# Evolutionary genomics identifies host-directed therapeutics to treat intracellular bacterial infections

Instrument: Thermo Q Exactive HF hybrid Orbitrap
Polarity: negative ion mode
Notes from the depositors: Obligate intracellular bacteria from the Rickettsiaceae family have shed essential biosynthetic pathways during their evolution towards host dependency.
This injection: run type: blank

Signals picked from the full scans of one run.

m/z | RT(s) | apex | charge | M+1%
230.0487 | 543 | 6.5e4 | - | -
626.5095 | 543 | 7.9e4 | - | -
704.5567 | 544 | 8.4e4 | - | -
789.4781 | 544 | 6.8e4 | - | -
863.4880 | 544 | 2.8e5 | 1 | 53
243.9530 | 545 | 8.6e4 | - | -
634.5062 | 546 | 8.2e4 | - | -
599.5227 | 546 | 9.3e4 | - | -
844.6544 | 546 | 8.2e4 | - | -
301.7938 | 546 | 1.5e5 | - | -
915.6922 | 546 | 7.5e4 | - | -
447.2714 | 548 | 6.4e4 | - | -
897.4742 | 548 | 8.4e4 | - | -
595.5430 | 548 | 6.8e4 | - | -
704.5565 | 549 | 6.7e4 | - | -
877.5564 | 549 | 6.6e4 | 1 | 82
874.6157 | 549 | 7.6e4 | - | -
802.6076 | 549 | 7.2e4 | - | -
727.6593 | 550 | 7.5e4 | - | -
920.6058 | 550 | 6.7e4 | - | -
691.5494 | 551 | 1.1e5 | - | -
593.1613 | 551 | 7.4e4 | - | -
706.5592 | 552 | 8.8e4 | - | -
941.4997 | 552 | 1.2e5 | - | -
423.2759 | 552 | 9.5e4 | - | -
327.1804 | 552 | 6.6e4 | - | -
666.5408 | 553 | 8.2e4 | - | -
1001.8075 | 553 | 7.0e4 | - | -
753.5492 | 554 | 1.3e5 | - | -
896.6578 | 554 | 9.7e4 | - | -
370.2442 | 554 | 7.7e4 | - | -
383.1747 | 554 | 7.5e4 | - | -
875.4871 | 554 | 1.8e5 | - | -
771.6853 | 554 | 9.7e4 | - | -
779.5968 | 554 | 9.3e4 | - | -
933.7287 | 554 | 9.0e4 | - | -
560.3498 | 554 | 8.5e4 | - | -
426.9825 | 554 | 8.1e4 | - | -
328.1685 | 554 | 7.1e4 | - | -
353.2163 | 554 | 6.9e4 | - | -
361.9696 | 554 | 6.5e4 | - | -
717.5711 | 554 | 9.7e4 | - | -
623.5740 | 554 | 8.6e4 | - | -
394.2875 | 554 | 7.4e4 | - | -
439.2842 | 554 | 7.1e4 | - | -
764.5810 | 555 | 9.1e4 | - | -
425.2913 | 555 | 8.6e4 | - | -
739.6595 | 555 | 8.3e4 | - | -
508.3722 | 555 | 7.5e4 | - | -
475.1749 | 555 | 7.4e4 | - | -
377.2873 | 555 | 1.0e5 | - | -
1102.6294 | 555 | 8.3e4 | - | -
798.7196 | 555 | 7.7e4 | - | -
361.1260 | 555 | 7.7e4 | - | -
412.1229 | 556 | 7.3e4 | - | -
834.4604 | 556 | 2.3e5 | - | -
763.5781 | 556 | 1.5e5 | - | -
277.1813 | 556 | 1.2e5 | - | -
948.4402 | 556 | 9.4e4 | - | -
801.6952 | 556 | 8.5e4 | - | -
755.5483 | 556 | 7.6e4 | - | -
930.4667 | 556 | 9.0e4 | - | -
877.6650 | 556 | 6.9e4 | - | -
295.2641 | 557 | 7.4e4 | - | -
863.4879 | 557 | 1.5e5 | - | -
235.1212 | 557 | 8.7e4 | - | -
285.2708 | 557 | 7.6e4 | - | -
447.2717 | 557 | 7.0e4 | - | -
441.3225 | 557 | 6.6e4 | - | -
301.7892 | 558 | 1.7e5 | - | -
289.0870 | 558 | 7.2e4 | - | -
831.5664 | 559 | 9.0e4 | - | -
475.4071 | 559 | 6.6e4 | - | -
704.5569 | 559 | 6.7e4 | - | -
717.5714 | 561 | 7.1e4 | - | -
377.2589 | 561 | 6.7e4 | - | -
301.7901 | 562 | 1.6e5 | - | -
867.4624 | 562 | 1.3e5 | 1 | 49
589.5180 | 562 | 7.3e4 | - | -
284.9906 | 562 | 6.8e4 | - | -
801.6056 | 564 | 1.2e5 | - | -
691.5513 | 564 | 7.2e4 | - | -
335.2958 | 564 | 6.5e4 | - | -
867.6371 | 565 | 7.8e4 | - | -
649.5067 | 565 | 7.1e4 | - | -
913.4690 | 566 | 7.7e4 | - | -
877.5564 | 566 | 8.7e4 | - | -
778.5964 | 566 | 1.9e5 | - | -
467.3048 | 566 | 7.6e4 | - | -
623.5740 | 567 | 7.7e4 | - | -
741.6747 | 567 | 1.1e5 | 1 | 62
301.7928 | 568 | 1.5e5 | - | -
706.5581 | 568 | 7.8e4 | - | -
811.7172 | 568 | 7.7e4 | - | -
615.5399 | 569 | 6.5e4 | - | -
404.3098 | 569 | 6.5e4 | - | -
782.7258 | 569 | 8.7e4 | 1 | 56
832.5692 | 569 | 7.8e4 | - | -
785.7005 | 569 | 1.9e5 | 1 | 53
878.5582 | 569 | 6.7e4 | - | -
